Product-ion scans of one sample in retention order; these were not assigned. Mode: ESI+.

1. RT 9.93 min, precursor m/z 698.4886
Product m/z  I (%)
=========================
80.994       1
134.975      1
158.939      5
162.971      1
175.983      1
184.867      3
190.880      4
192.921      1
198.844      1
200.930      2
226.932      6
242.833      1
284.801      1
285.793      1
295.102      1
302.814      1
320.846      1
698.489      100

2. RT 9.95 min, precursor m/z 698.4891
Product m/z  I (%)
=========================
90.941       2
107.930      2
158.939      3
173.131      2
184.865      3
190.879      3
200.930      4
218.904      2
226.931      10
284.800      5
311.222      2
325.198      2
340.196      2
446.709      2
546.645      2
695.505      2
698.490      100

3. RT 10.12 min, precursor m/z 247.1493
Product m/z  I (%)
=========================
107.028      11
124.058      100
125.057      8
148.061      19
149.064      6
189.093      5

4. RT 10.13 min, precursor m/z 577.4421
Product m/z  I (%)
=========================
107.938      1
158.937      1
184.867      2
216.903      1
237.129      2
295.174      10
296.178      2
343.213      1
346.777      1
535.392      3
536.398      1
575.405      1
577.442      100

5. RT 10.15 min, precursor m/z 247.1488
Product m/z  I (%)
=========================
80.911       11
107.028      10
124.058      100
135.942      5
148.061      29
149.064      7
163.939      6
165.090      12

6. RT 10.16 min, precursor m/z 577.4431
Product m/z  I (%)
=========================
80.913       4
107.936      8
132.955      3
184.864      5
190.903      3
200.932      3
203.011      5
204.038      3
226.934      3
237.133      3
282.264      2
284.796      5
295.172      21
296.177      3
341.204      3
535.398      5
575.409      10
577.439      100

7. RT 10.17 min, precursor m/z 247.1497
Product m/z  I (%)
=========================
83.026       9
107.028      6
124.057      100
135.941      10
148.061      23
165.090      10

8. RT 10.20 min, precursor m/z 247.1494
Product m/z  I (%)
=========================
80.913       8
83.026       10
107.027      6
119.054      8
124.057      100
125.060      7
135.942      7
148.060      19
163.037      5
165.087      12
204.843      6

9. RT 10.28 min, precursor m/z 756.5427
Product m/z  I (%)
=========================
90.940       3
216.903      4
226.933      6
274.132      2
283.109      2
320.137      9
352.798      3
427.195      2
532.280      2
584.391      3
644.421      5
645.423      3
696.517      4
697.521      3
753.538      2
753.682      2
754.541      3
756.538      100

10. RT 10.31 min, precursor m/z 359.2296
Product m/z  I (%)
=========================
90.943       6
107.933      6
184.867      14
197.107      4
357.190      25
359.230      100

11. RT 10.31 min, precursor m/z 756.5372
Product m/z  I (%)
=========================
80.912       2
90.943       2
158.939      4
216.902      3
217.177      2
219.039      2
226.934      5
320.141      2
321.137      2
339.185      3
352.891      2
361.227      2
472.254      3
644.416      3
654.437      2
696.521      2
753.546      2
756.534      100

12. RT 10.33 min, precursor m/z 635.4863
Product m/z  I (%)
=========================
90.942       1
140.041      1
158.941      1
175.011      1
205.029      1
216.901      1
226.933      1
284.797      1
295.171      1
311.177      1
339.177      1
353.221      7
354.238      1
593.440      2
594.448      1
633.148      1
633.494      1
635.486      100

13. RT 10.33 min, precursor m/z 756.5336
Product m/z  I (%)
=========================
173.130      4
190.877      2
216.902      3
226.930      9
246.932      2
302.810      2
352.899      2
383.371      2
696.524      3
754.553      2
756.535      100

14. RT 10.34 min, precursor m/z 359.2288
Product m/z  I (%)
=========================
90.943       6
184.868      7
189.024      5
226.976      5
290.079      5
357.158      6
357.195      16
357.253      5
359.230      100

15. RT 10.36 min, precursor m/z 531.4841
Product m/z  I (%)
=========================
80.908       4
90.943       22
158.939      33
162.972      4
200.937      5
226.932      17
343.204      5
529.360      7
531.482      100

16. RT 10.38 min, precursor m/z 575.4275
Product m/z  I (%)
=========================
80.912       1
90.943       2
107.936      2
158.938      3
191.015      1
200.929      3
203.047      1
304.818      1
339.172      1
340.178      1
341.195      1
351.172      6
352.170      2
357.197      1
437.194      1
463.300      19
464.303      6
575.425      100

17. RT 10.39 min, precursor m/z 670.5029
Product m/z  I (%)
=========================
148.912      3
158.937      6
201.932      4
216.904      9
226.935      11
252.856      4
334.117      4
339.184      4
355.217      4
437.189      5
446.247      13
558.378      20
559.379      5
622.034      6
667.400      4
667.507      12
668.520      5
670.502      100

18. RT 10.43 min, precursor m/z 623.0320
Product m/z  I (%)
=========================
90.941       11
226.931      7
245.918      7
269.922      7
289.935      10
311.939      7
331.946      11
351.951      8
393.963      20
413.970      14
415.963      16
455.982      19
475.990      30
477.986      39
540.003      100
541.005      12
558.019      29
623.033      100

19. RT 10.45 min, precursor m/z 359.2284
Product m/z  I (%)
=========================
90.943       10
133.074      5
158.939      6
162.973      5
184.865      11
261.004      5
357.146      5
357.194      23
359.230      100

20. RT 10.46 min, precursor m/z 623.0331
Product m/z  I (%)
=========================
158.938      8
216.904      4
269.921      6
289.927      5
290.913      8
291.927      5
331.944      12
351.949      13
393.964      28
413.968      15
415.966      15
455.982      23
475.990      21
477.987      27
540.003      80
541.004      10
558.014      26
623.033      100

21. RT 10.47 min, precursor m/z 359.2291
Product m/z  I (%)
=========================
90.942       14
107.936      7
158.938      5
357.154      6
357.193      24
359.229      100

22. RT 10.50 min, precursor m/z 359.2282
Product m/z  I (%)
=========================
90.942       8
135.054      4
183.100      5
187.017      5
357.192      30
359.229      100

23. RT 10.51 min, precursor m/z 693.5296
Product m/z  I (%)
=========================
90.944       1
158.939      1
216.905      1
226.937      2
351.066      1
353.223      1
369.218      1
411.262      8
412.267      1
467.190      1
651.487      1
691.454      2
693.529      100

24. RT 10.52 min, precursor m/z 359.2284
Product m/z  I (%)
=========================
90.941       22
184.865      7
231.075      6
357.194      21
357.241      5
359.229      100

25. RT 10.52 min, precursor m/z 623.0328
Product m/z  I (%)
=========================
90.942       5
216.902      7
218.902      4
226.931      5
331.943      4
351.946      7
353.946      5
393.963      10
413.969      9
415.960      5
455.983      11
475.988      9
477.987      29
540.003      80
541.006      7
558.010      27
559.018      5
623.031      100

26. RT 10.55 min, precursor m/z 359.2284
Product m/z  I (%)
=========================
90.943       16
184.865      6
187.090      5
274.176      6
357.194      27
359.228      100

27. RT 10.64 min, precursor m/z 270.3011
Product m/z  I (%)
=========================
83.049       5
134.975      8
184.182      12
186.200      33
187.199      5
226.235      23
227.237      5
254.233      9
270.301      100

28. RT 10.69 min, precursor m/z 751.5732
Product m/z  I (%)
=========================
158.939      2
184.861      1
216.902      1
226.933      3
242.837      1
270.955      1
280.878      1
457.388      1
469.308      2
709.521      1
751.573      100

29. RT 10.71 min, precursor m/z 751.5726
Product m/z  I (%)
=========================
158.938      2
184.869      1
185.863      1
191.045      1
200.933      2
216.904      3
226.934      3
243.925      1
254.971      1
320.956      1
352.893      2
411.262      1
469.308      2
482.992      1
749.566      1
751.574      100

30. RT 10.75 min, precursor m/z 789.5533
Product m/z  I (%)
=========================
158.938      10
207.081      3
216.898      3
226.932      12
227.182      3
233.061      8
279.071      22
281.083      4
297.085      12
352.905      3
677.431      4
729.529      7
786.570      5
786.607      9
787.058      4
787.609      7
787.676      4
789.554      100

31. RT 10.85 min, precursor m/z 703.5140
Product m/z  I (%)
=========================
158.940      4
216.900      2
226.933      13
227.936      1
286.131      1
304.145      1
323.160      1
362.915      3
430.899      1
479.256      2
495.260      1
551.328      2
591.387      12
592.392      3
593.393      1
663.449      2
701.533      1
703.514      100

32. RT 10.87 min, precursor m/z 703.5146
Product m/z  I (%)
=========================
64.937       1
90.943       1
158.939      4
200.930      2
216.906      1
226.933      13
243.930      1
462.277      2
479.252      4
480.262      1
495.261      2
535.321      1
591.389      17
592.388      6
593.383      1
607.384      2
701.550      1
703.513      100

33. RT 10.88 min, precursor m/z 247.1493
Product m/z  I (%)
=========================
83.024       10
124.057      100
125.056      6
135.938      9
145.940      5
148.060      28
165.092      17
175.076      5
189.090      5

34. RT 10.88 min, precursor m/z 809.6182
Product m/z  I (%)
=========================
90.942       1
158.940      2
216.900      2
226.935      5
336.922      1
357.200      1
371.999      1
372.906      1
527.348      2
577.027      1
807.549      1
809.615      100

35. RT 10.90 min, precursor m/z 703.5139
Product m/z  I (%)
=========================
90.943       2
158.940      6
184.867      1
216.907      1
226.932      18
228.938      1
284.047      1
294.928      1
362.914      2
479.261      3
480.257      1
551.325      2
591.384      14
592.386      6
593.394      1
607.384      4
695.939      1
703.514      100

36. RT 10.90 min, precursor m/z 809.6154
Product m/z  I (%)
=========================
158.940      2
200.933      2
216.901      2
226.933      6
395.126      1
527.349      2
809.615      100

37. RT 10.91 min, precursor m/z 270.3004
Product m/z  I (%)
=========================
97.065       3
184.181      5
186.200      38
187.204      6
226.234      26
227.236      5
270.300      100

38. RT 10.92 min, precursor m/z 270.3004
Product m/z  I (%)
=========================
174.075      3
184.183      4
186.201      39
187.204      3
204.041      3
226.235      10
227.235      3
270.301      100

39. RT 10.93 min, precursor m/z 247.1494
Product m/z  I (%)
=========================
80.911       5
107.028      8
124.057      100
125.062      6
135.943      15
148.060      24
165.088      22
228.872      5
245.136      6

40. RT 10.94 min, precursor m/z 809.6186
Product m/z  I (%)
=========================
184.862      5
200.933      7
226.931      15
227.941      5
330.201      5
670.453      5
807.671      5
809.617      100

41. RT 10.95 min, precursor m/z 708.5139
Product m/z  I (%)
=========================
158.939      7
200.933      14
226.934      10
336.918      4
439.197      12
440.197      3
495.262      88
496.264      19
497.268      5
551.328      82
552.331      35
553.337      7
607.390      100
608.394      38
609.394      7
663.454      76
664.456      40
665.470      7

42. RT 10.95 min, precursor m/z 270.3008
Product m/z  I (%)
=========================
88.039       4
102.096      4
111.085      3
134.972      4
184.183      6
186.198      20
187.201      9
226.233      14
227.238      3
230.111      3
268.246      3
270.300      100

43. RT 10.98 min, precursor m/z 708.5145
Product m/z  I (%)
=========================
226.932      2
439.199      12
440.196      3
495.263      75
496.266      30
497.269      4
551.327      100
552.331      40
553.332      8
607.391      97
608.394      39
609.397      7
663.455      81
664.457      36
665.461      9

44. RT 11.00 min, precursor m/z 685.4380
Product m/z  I (%)
=========================
685.438      100

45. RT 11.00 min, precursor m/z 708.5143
Product m/z  I (%)
=========================
383.132      2
439.197      14
440.200      4
495.263      82
496.266      27
497.270      4
551.327      100
552.330      35
553.333      6
607.391      97
608.395      40
609.398      7
663.455      79
664.457      38
665.461      8
708.516      2

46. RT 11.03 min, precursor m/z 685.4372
Product m/z  I (%)
=========================
685.437      100

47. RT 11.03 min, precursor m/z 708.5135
Product m/z  I (%)
=========================
439.197      16
440.201      4
495.262      76
496.265      28
497.269      5
551.326      100
552.329      37
553.334      6
607.390      94
608.393      41
609.397      7
663.454      73
664.457      34
665.461      8

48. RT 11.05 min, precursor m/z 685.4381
Product m/z  I (%)
=========================
685.438      100

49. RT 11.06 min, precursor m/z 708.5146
Product m/z  I (%)
=========================
200.930      3
383.133      2
439.198      15
440.201      4
495.262      91
496.266      28
497.270      5
551.327      100
552.330      39
553.337      8
607.391      92
608.393      43
609.398      9
663.456      71
664.458      37
665.460      6
708.509      2

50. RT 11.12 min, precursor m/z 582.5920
Product m/z  I (%)
=========================
281.280      26
282.265      100
283.267      21
299.292      43
300.297      9
537.533      19
538.538      7

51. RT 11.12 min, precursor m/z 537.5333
Product m/z  I (%)
=========================
281.281      20
282.265      100
283.268      20
299.292      20
300.297      4
537.532      3

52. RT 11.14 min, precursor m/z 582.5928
Product m/z  I (%)
=========================
281.281      31
282.265      100
283.270      19
299.293      39
300.296      8
537.533      18
538.536      8

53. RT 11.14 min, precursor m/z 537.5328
Product m/z  I (%)
=========================
200.930      3
281.279      16
282.265      100
283.268      20
299.292      21
300.295      4
537.533      3

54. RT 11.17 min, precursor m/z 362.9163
Product m/z  I (%)
=========================
90.942       100
145.073      4
158.939      66
160.992      7
170.944      4
226.932      36
244.153      5
277.147      6
293.118      4
360.232      14
361.137      6
361.232      9

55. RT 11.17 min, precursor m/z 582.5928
Product m/z  I (%)
=========================
158.939      2
226.932      4
281.280      22
282.265      100
283.269      22
284.273      3
299.293      49
300.295      11
537.531      15
538.536      8

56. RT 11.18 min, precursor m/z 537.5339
Product m/z  I (%)
=========================
200.932      8
226.935      4
264.258      4
281.282      16
282.266      100
283.269      18
299.293      29
300.297      3
310.301      2
537.531      3

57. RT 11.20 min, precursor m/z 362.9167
Product m/z  I (%)
=========================
90.942       100
91.019       5
116.998      4
158.939      78
160.996      10
177.065      4
226.932      22
360.231      9
361.139      5
361.178      5
361.226      17

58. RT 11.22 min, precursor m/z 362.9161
Product m/z  I (%)
=========================
90.942       100
91.944       4
133.073      4
158.939      68
159.941      6
160.944      4
160.990      3
170.976      3
226.933      23
344.179      3
344.256      3
360.230      8
361.138      6
361.191      5
361.215      5

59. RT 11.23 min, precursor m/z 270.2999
Product m/z  I (%)
=========================
100.079      4
111.086      3
184.185      6
186.199      49
187.202      4
204.038      3
205.024      2
226.233      17
227.243      3
230.121      3
268.244      5
270.300      100

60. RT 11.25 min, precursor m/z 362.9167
Product m/z  I (%)
=========================
90.942       100
158.938      47
162.022      4
226.931      29
281.177      3
307.102      4
360.235      8
361.138      5
361.187      6
361.227      4
361.262      4

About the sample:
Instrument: maXis
This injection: run type: blank; method: C18 reverse phase, ESI positive, maXis
Title: Sarcophyton coral samples from Palau
